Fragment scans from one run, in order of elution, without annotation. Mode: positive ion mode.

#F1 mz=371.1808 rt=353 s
M/Z	71.9526	105.0691	109.0826	184.8084	203.9142	223.1356	256.1389	264.7418	266.2470	342.1769	349.0493	371.1793
Relative	13	100	10	8	9	7	45	6	13	83	5	60

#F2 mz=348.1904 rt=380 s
M/Z	82.0403	111.0424	117.0670	121.0985	131.0828	135.1174	142.0701	149.0605	158.1025	171.0755	171.1152	172.0876	173.0588	177.0552	181.1005	190.0578	190.1276	191.0138	199.1126	226.1315	226.1646	227.1404	229.1186	240.1135	243.1381	254.0934	256.1082	297.1471
Relative	72	83	39	52	49	55	49	33	60	31	61	50	58	41	94	94	50	50	74	79	46	38	58	58	62	72	37	100

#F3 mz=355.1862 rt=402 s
M/Z	71.8973	203.0773	206.7981	341.7992	348.3091	355.1839
Relative	5	17	7	9	2	100

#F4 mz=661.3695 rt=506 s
M/Z	69.0697	83.0485	109.1002	189.0896	211.1105	211.1467	217.1208	225.1254	227.1410	229.1207	229.1562	237.1264	239.1054	239.1415	245.1160	253.1573	255.1369	257.1152	257.1510	267.1730	271.1669	273.1470	275.1625	285.1831	295.1672	313.1783	331.1885	661.3684
Relative	15	8	12	15	13	8	9	9	14	24	11	13	7	19	10	9	31	9	14	27	11	12	52	22	41	100	24	7

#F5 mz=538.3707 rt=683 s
M/Z	57.0717	93.0689	109.1004	117.0890	137.0575	160.0877	165.0547	173.0917	189.0886	197.0967	199.1435	227.1456	228.1477	229.1238	229.1542	237.1252	239.1436	255.1356	257.1545	261.1100	263.1260	267.1734	275.1606	277.1560	285.1857	295.1686	313.1787	331.1910
Relative	12	17	15	17	38	19	14	11	19	24	11	30	14	14	18	15	30	20	25	16	15	21	19	23	27	33	100	29

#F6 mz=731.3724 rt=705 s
M/Z	132.0887	215.0307	232.1067	399.1743	685.3714	686.3746	731.3762
Relative	5	4	5	4	73	17	100

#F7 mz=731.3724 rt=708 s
M/Z	187.0711	253.1546	285.1811	313.1767	355.1823	369.1625	370.1692	409.2402	685.3701	686.3741	731.3774
Relative	3	4	2	4	3	2	3	2	68	16	100

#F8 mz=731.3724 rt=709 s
M/Z	91.0522	199.0725	353.1716	355.1866	369.1649	685.3699	686.3732	731.3750
Relative	3	3	3	6	3	78	6	100

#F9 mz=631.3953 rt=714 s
M/Z	69.0688	95.0847	107.0848	139.0748	159.1157	173.0941	187.1085	189.0889	199.1103	201.1286	205.0847	213.1260	213.1588	217.1212	223.1469	229.1213	231.1365	241.1578	247.1312	255.1377	257.1509	269.1533	269.1883	279.1750	281.1878	297.1844	299.2007	315.1951
Relative	15	13	14	22	15	12	12	12	17	13	12	16	12	26	33	31	17	13	31	11	17	16	17	40	14	100	33	41

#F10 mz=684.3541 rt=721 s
M/Z	173.0967	353.1724	354.1740	638.3499	656.3627	657.3656	684.3549
Relative	3	4	5	3	100	12	17

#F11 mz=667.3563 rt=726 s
M/Z	149.0951	186.0969	229.1529	337.1752	341.1690	354.1852	369.1672	469.2313	622.3289	649.4761	667.3604
Relative	4	1	2	3	1	1	10	1	1	1	100

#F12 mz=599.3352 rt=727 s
M/Z	69.0699	85.0633	89.0608	91.0524	93.0688	107.0854	143.0847	145.0636	161.0584	173.0956	185.0939	185.1288	187.1104	197.0959	199.1100	201.1282	215.1066	225.1248	227.1070	229.0840	229.1204	241.1218	241.1552	255.1341	279.1734	285.1482	297.1841	315.1891
Relative	5	4	5	6	10	11	8	5	6	9	18	4	10	4	18	18	6	7	5	4	11	18	13	6	13	100	7	6

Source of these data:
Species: Sandwithia guyanensis
Instrument: 6520 Quadrupole Time-of-Flight LC/MS
Preparation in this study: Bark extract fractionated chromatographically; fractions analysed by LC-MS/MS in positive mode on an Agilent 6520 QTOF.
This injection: material: bark; fraction: F6
Title: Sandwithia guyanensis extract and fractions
